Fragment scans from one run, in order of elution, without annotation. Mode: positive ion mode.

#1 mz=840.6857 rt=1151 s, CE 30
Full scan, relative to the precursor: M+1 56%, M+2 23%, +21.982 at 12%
Peak|Peak m/z|I
1|89.1675|838
2|124.1120|966
3|131.4158|1000
4|330.0472|878

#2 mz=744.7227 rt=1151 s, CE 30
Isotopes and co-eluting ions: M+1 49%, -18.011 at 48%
Peak|Peak m/z|I
1|88.1118|1000
2|124.4623|68
3|134.2078|71
4|213.9996|56
5|262.7246|59

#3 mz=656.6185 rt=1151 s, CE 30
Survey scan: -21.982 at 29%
Peak|Peak m/z|I
1|81.0699|935
2|95.0862|968
3|109.1014|843
4|111.1166|1000
5|166.8780|835
6|218.8525|776
7|490.2314|855

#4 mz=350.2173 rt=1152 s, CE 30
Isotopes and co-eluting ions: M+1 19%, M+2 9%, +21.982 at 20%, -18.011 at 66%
Peak|Peak m/z|I
1|109.9576|899
2|176.9588|869
3|202.2493|1000
4|303.7035|957

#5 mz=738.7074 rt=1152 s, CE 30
Peak|Peak m/z|I
1|88.1118|1000
2|114.0719|121
3|129.0241|133
4|437.0152|144
5|623.5018|161
6|641.3481|141

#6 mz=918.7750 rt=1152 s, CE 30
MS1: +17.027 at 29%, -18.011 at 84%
Peak|Peak m/z|I
1|97.1017|446
2|97.8837|354
3|109.1016|453
4|121.1011|453
5|149.1329|624
6|261.2211|416
7|277.2167|542
8|293.2126|541
9|339.2904|371
10|454.2312|395
11|589.5231|1000
12|615.4998|458
13|648.9628|331

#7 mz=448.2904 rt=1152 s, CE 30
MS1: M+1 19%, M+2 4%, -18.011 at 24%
Peak|Peak m/z|I
1|64.1435|113
2|70.7192|137
3|88.1119|1000
4|102.1281|173
5|191.0324|117

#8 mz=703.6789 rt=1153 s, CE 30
Peak|Peak m/z|I
1|88.9745|464
2|89.0595|1000
3|133.0857|663
4|545.0593|440

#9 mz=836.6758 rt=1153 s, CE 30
Peak|Peak m/z|I
1|93.0696|949
2|95.0856|1000
3|161.0665|581
4|184.0722|697
5|201.1632|590
6|577.4996|942

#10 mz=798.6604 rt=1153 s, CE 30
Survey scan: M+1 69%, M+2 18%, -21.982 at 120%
Peak|Peak m/z|I
1|93.0700|984
2|95.0461|860
3|95.0851|859
4|96.9069|779
5|184.0740|1000
6|246.9573|708
7|367.7490|725
8|583.4778|847

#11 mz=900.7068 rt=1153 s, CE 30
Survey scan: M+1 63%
Peak|Peak m/z|I
1|95.0854|711
2|105.0696|783
3|107.0861|335
4|109.1011|381
5|117.0700|590
6|119.0859|524
7|121.1008|513
8|123.1171|375
9|131.0842|668
10|133.1015|387
11|135.1161|369
12|149.1316|366
13|159.1173|446
14|173.1334|532
15|184.0733|562
16|185.1338|527
17|201.1646|708
18|297.2440|629
19|563.5020|730
20|581.4582|1000
21|587.5071|649
22|597.4959|394

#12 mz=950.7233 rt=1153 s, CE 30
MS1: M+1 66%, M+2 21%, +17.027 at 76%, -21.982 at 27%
Peak|Peak m/z|I
1|109.1012|585
2|117.0695|954
3|119.0852|1000
4|125.1330|476
5|131.0860|864
6|145.1016|887
7|184.0731|819
8|189.1649|609
9|367.4348|543

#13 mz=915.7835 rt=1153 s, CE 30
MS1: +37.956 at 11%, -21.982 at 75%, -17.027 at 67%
Peak|Peak m/z|I
1|121.1013|735
2|127.8655|529
3|135.1173|724
4|149.1304|519
5|201.9053|641
6|287.2376|698
7|288.2407|663
8|345.2744|580
9|575.5051|1000
10|576.5113|787

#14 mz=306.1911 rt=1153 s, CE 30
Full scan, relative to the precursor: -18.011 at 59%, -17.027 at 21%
Peak|Peak m/z|I
1|52.8966|848
2|54.5015|828
3|65.7649|937
4|86.3883|1000
5|113.0606|948
6|191.1456|889

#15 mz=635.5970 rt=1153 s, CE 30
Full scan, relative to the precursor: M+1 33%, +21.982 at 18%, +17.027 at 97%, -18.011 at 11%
Peak|Peak m/z|I
1|88.1123|660
2|105.9013|548
3|216.9975|679
4|250.2523|871
5|251.2553|1000
6|365.3049|798

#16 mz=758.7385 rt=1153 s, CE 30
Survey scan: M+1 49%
Peak|Peak m/z|I
1|88.1124|436
2|94.4642|445
3|102.1280|1000
4|104.3858|442
5|217.3729|424

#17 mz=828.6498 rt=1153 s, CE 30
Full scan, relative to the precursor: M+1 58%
Peak|Peak m/z|I
1|89.4593|591
2|131.6264|601
3|138.8792|604
4|173.3992|593
5|184.0743|1000
6|188.1722|495
7|219.3017|571

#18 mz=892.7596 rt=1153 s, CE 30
Peak|Peak m/z|I
1|95.0855|1000
2|96.9432|619
3|109.1016|583
4|121.1008|795
5|134.0165|544
6|293.2152|608
7|344.9726|643

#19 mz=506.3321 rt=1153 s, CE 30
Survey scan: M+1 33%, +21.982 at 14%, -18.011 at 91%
Peak|Peak m/z|I
1|78.0590|238
2|88.1119|1000
3|118.0438|240
4|167.9823|237
5|195.8701|258

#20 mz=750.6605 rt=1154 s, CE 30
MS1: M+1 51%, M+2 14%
Peak|Peak m/z|I
1|88.1119|1000

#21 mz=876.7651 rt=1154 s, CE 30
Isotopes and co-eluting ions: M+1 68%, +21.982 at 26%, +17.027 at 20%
Peak|Peak m/z|I
1|93.0701|328
2|95.0855|715
3|107.0854|292
4|109.1008|404
5|121.1011|558
6|135.1172|429
7|137.1327|289
8|175.1469|301
9|184.0731|488
10|261.2228|308
11|548.0513|252
12|559.4695|367
13|563.5002|458
14|573.4898|1000
15|575.5069|400
16|589.5178|489

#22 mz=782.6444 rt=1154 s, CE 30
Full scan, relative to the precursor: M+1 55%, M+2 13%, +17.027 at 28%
Peak|Peak m/z|I
1|88.1118|546
2|95.0853|802
3|102.1277|365
4|109.1011|437
5|138.1634|388
6|167.0707|1000
7|247.9341|378
8|580.3013|362
9|588.0657|371

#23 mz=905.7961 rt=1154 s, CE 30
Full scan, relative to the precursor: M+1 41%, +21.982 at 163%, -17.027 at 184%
Peak|Peak m/z|I
1|95.0853|1000
2|109.1012|582
3|135.1180|449
4|145.9640|406
5|147.1160|561
6|517.5472|417
7|575.4959|445
8|587.5081|687
9|875.0446|433

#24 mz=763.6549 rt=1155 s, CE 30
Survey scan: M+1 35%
Peak|Peak m/z|I
1|102.1273|1000
2|249.2099|156
3|263.2759|134
4|291.1747|156
5|679.2908|202

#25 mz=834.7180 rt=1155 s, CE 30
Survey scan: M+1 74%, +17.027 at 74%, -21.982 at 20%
Peak|Peak m/z|I
1|95.0853|581
2|109.1011|433
3|343.0677|298
4|405.1092|345
5|549.4536|1000
6|575.4918|405
7|659.8671|346

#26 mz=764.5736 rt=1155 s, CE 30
Peak|Peak m/z|I
1|102.1275|1000
2|104.0707|45
3|176.9304|44
4|185.1324|46

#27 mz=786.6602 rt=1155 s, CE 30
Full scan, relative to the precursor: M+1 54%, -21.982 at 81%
Peak|Peak m/z|I
1|91.0536|411
2|95.0853|519
3|97.1011|442
4|105.0697|609
5|109.1009|762
6|117.0706|392
7|121.1013|776
8|123.1171|967
9|133.1010|659
10|135.1178|419
11|145.1021|456
12|147.1183|485
13|149.1316|497
14|159.1167|497
15|184.0743|1000
16|201.1646|414
17|467.4083|901
18|493.4262|902
19|501.3903|395
20|527.4022|423
21|543.4407|435
22|611.5121|408

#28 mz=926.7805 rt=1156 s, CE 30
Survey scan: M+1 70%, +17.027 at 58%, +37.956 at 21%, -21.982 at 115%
Peak|Peak m/z|I
1|97.1007|411
2|131.0854|423
3|135.1169|680
4|184.0737|629
5|201.1651|379
6|270.1791|382
7|521.6406|451
8|589.5161|1000
9|689.0212|374
10|855.7688|443

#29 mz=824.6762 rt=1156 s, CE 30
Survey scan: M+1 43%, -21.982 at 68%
Peak|Peak m/z|I
1|88.1122|655
2|93.0697|868
3|95.0848|624
4|107.0855|889
5|109.1011|598
6|116.0407|574
7|121.1018|616
8|131.0868|804
9|135.1173|851
10|159.1173|618
11|184.0741|834
12|214.8858|533
13|357.7220|554
14|422.2915|608
15|505.4272|1000
16|595.4698|917

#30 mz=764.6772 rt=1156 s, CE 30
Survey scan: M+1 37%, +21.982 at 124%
Peak|Peak m/z|I
1|102.1274|1000
2|118.2140|46
3|163.5038|52
4|169.5138|52

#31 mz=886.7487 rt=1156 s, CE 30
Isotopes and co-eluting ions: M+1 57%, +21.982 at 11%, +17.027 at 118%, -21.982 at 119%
Peak|Peak m/z|I
1|95.0853|86
2|184.0731|1000
3|277.2171|83
4|330.6683|97
5|549.4856|245
6|575.5091|87
7|601.4825|98

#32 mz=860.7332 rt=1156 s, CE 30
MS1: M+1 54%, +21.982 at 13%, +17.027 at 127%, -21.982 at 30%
Peak|Peak m/z|I
1|95.0857|193
2|123.0445|189
3|184.0732|1000
4|277.2176|399
5|575.4847|325
6|810.8889|216

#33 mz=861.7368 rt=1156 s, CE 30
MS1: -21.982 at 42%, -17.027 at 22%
Peak|Peak m/z|I
1|95.0857|626
2|109.1008|505
3|121.1014|396
4|143.0409|353
5|184.0735|1000

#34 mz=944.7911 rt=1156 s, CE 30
Peak|Peak m/z|I
1|102.1272|498
2|107.0855|493
3|200.8479|345
4|293.2112|809
5|315.2339|317
6|393.4244|302
7|642.4578|1000
8|666.4526|829
9|689.0923|379

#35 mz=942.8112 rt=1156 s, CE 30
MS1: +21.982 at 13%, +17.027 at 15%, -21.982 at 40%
Peak|Peak m/z|I
1|131.8545|438
2|140.0550|417
3|463.6686|521
4|641.4552|1000

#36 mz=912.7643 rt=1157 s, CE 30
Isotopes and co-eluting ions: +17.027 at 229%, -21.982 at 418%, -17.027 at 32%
Peak|Peak m/z|I
1|121.1012|165
2|134.0633|123
3|177.9718|119
4|184.0727|1000
5|404.9622|135
6|575.5031|198
7|577.5148|182
8|824.6407|231

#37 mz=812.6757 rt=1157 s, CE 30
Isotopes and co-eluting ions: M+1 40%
Peak|Peak m/z|I
1|93.0693|503
2|95.0858|1000
3|121.1010|808
4|135.1180|445
5|161.1325|564
6|184.0734|577
7|197.0807|674
8|519.4367|495
9|569.4637|612

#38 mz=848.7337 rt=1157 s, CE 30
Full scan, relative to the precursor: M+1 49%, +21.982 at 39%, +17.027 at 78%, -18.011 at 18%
Peak|Peak m/z|I
1|95.0857|770
2|109.1015|878
3|354.2571|769
4|524.8138|833
5|589.5167|1000

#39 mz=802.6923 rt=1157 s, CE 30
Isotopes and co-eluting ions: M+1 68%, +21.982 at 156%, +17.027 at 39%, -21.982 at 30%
Peak|Peak m/z|I
1|94.3946|400
2|148.6789|327
3|173.7590|263
4|184.0736|1000
5|277.4246|321

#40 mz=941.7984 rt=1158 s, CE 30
Peak|Peak m/z|I
1|104.8542|300
2|248.2018|204
3|619.4746|309
4|641.4544|1000
5|642.4536|328
6|665.4551|924
7|839.5230|212

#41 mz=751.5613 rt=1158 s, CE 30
Peak|Peak m/z|I
1|88.1119|1000
2|89.1157|83
3|507.4355|74
4|671.7531|55

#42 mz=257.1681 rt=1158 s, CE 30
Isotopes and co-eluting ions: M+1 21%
Peak|Peak m/z|I
1|86.8787|124
2|257.1668|1000

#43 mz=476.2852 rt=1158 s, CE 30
Peak|Peak m/z|I
1|88.1118|1000
2|102.1279|365
3|181.0583|227
4|343.1035|244

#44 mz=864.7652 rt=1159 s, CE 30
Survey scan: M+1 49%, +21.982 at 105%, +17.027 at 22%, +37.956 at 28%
Peak|Peak m/z|I
1|95.0856|786
2|121.1017|368
3|390.4724|391
4|391.0858|361
5|392.2576|315
6|541.4230|319
7|547.4751|349
8|549.4912|1000
9|561.4938|754
10|563.5046|341
11|587.5030|569
12|589.5178|369

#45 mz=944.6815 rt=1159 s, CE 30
Peak|Peak m/z|I
1|121.1000|129
2|123.1166|126
3|282.3438|102
4|293.2116|333
5|336.7054|102
6|388.8916|110
7|411.2019|111
8|642.4631|105
9|643.4741|115
10|944.6880|1000

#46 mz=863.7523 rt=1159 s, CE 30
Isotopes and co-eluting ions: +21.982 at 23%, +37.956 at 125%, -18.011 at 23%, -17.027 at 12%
Peak|Peak m/z|I
1|91.0543|422
2|95.0855|1000
3|109.1010|536
4|111.1171|524
5|111.8711|315
6|121.1012|833
7|123.1171|528
8|131.0851|678
9|135.1164|662
10|153.0178|343
11|161.1336|399
12|184.0738|542
13|279.2313|371
14|543.4404|555
15|550.4940|715
16|576.5056|479
17|577.4877|413
18|578.4907|491
19|590.5147|432
20|643.9310|397

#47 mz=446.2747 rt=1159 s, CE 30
Peak|Peak m/z|I
1|88.1117|1000
2|102.1277|292
3|104.0612|130
4|385.2818|115

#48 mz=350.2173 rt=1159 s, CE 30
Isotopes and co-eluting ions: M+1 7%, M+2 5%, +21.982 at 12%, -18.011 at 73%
Peak|Peak m/z|I
1|80.2119|882
2|107.3561|886
3|139.8812|839
4|146.2204|935
5|221.6199|1000

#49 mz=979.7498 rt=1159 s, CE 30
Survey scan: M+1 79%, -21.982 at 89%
Peak|Peak m/z|I
1|257.6302|657
2|342.2760|1000
3|693.9368|770

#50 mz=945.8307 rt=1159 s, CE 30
Peak|Peak m/z|I
1|101.1082|670
2|128.1059|594
3|271.1378|682
4|293.2116|1000
5|294.2151|775
6|298.1352|654
7|429.2720|671
8|531.0189|554
9|617.5432|617

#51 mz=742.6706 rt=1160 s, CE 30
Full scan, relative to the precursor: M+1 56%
Peak|Peak m/z|I
1|93.4495|879
2|209.7511|783
3|228.3179|1000
4|242.9597|829
5|341.1222|745
6|565.4675|884

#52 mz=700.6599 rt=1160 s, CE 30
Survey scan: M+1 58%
Peak|Peak m/z|I
1|81.0696|868
2|83.0856|655
3|85.1009|492
4|88.1121|550
5|95.0858|869
6|97.1011|837
7|109.1007|558
8|121.1013|694
9|123.1167|661
10|124.0727|428
11|135.1165|558
12|282.0251|433
13|305.2449|731
14|440.3862|1000
15|441.3844|681
16|525.4795|849

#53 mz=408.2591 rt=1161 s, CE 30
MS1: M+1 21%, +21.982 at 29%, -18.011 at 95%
Peak|Peak m/z|I
1|50.8735|719
2|55.2645|740
3|55.8057|791
4|61.6331|873
5|65.5055|744
6|88.0768|757
7|88.1121|1000
8|111.6352|789
9|144.2565|756
10|317.8638|712

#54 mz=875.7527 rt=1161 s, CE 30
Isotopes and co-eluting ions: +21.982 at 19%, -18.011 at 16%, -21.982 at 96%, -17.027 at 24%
Peak|Peak m/z|I
1|95.0853|947
2|131.9803|442
3|184.0733|1000
4|224.9148|457
5|335.4039|557
6|380.1840|444
7|590.4843|529
8|611.1149|525
9|819.9946|548

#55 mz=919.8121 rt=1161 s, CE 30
Peak|Peak m/z|I
1|109.1009|903
2|121.1017|656
3|147.1162|524
4|486.7270|549
5|589.5159|1000
6|601.5187|766

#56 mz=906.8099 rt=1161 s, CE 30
Peak|Peak m/z|I
1|95.0854|693
2|97.1009|434
3|109.1008|496
4|121.1012|561
5|123.1172|340
6|135.1168|654
7|139.1116|270
8|261.2216|566
9|277.2177|304
10|575.4996|363
11|577.5187|1000
12|587.5041|634

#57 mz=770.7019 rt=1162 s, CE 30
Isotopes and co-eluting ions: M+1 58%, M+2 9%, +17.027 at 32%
Peak|Peak m/z|I
1|88.1119|1000
2|281.8664|335
3|496.6770|340
4|501.7749|343

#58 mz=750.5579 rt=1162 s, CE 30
Peak|Peak m/z|I
1|81.0697|44
2|83.0858|41
3|88.1119|1000
4|435.3518|41
5|436.3500|44
6|452.3820|40
7|506.4319|52

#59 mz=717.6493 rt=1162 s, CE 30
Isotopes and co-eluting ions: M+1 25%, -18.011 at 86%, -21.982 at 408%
Peak|Peak m/z|I
1|78.9197|29
2|235.9196|31
3|717.6560|1000

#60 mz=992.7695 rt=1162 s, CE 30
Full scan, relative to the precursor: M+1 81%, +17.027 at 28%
Peak|Peak m/z|I
1|161.9232|857
2|196.0498|1000
3|205.1141|843
4|248.6592|881

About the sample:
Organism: Caenorhabditis elegans
MS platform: Thermo Orbitrap ID-X Tribrid
Sample: time: day 1 adult; method: positive mode lipidomics, C18; medium: NGM plates with OP50, 51 mM NaCl; material: whole worms (day 1 adults); genotype: wild type; chromatography: Reversed phase; Thermo Accucore Vanquish C18+ UHPLC (100 x 2.1mm, 1.5um)
Title: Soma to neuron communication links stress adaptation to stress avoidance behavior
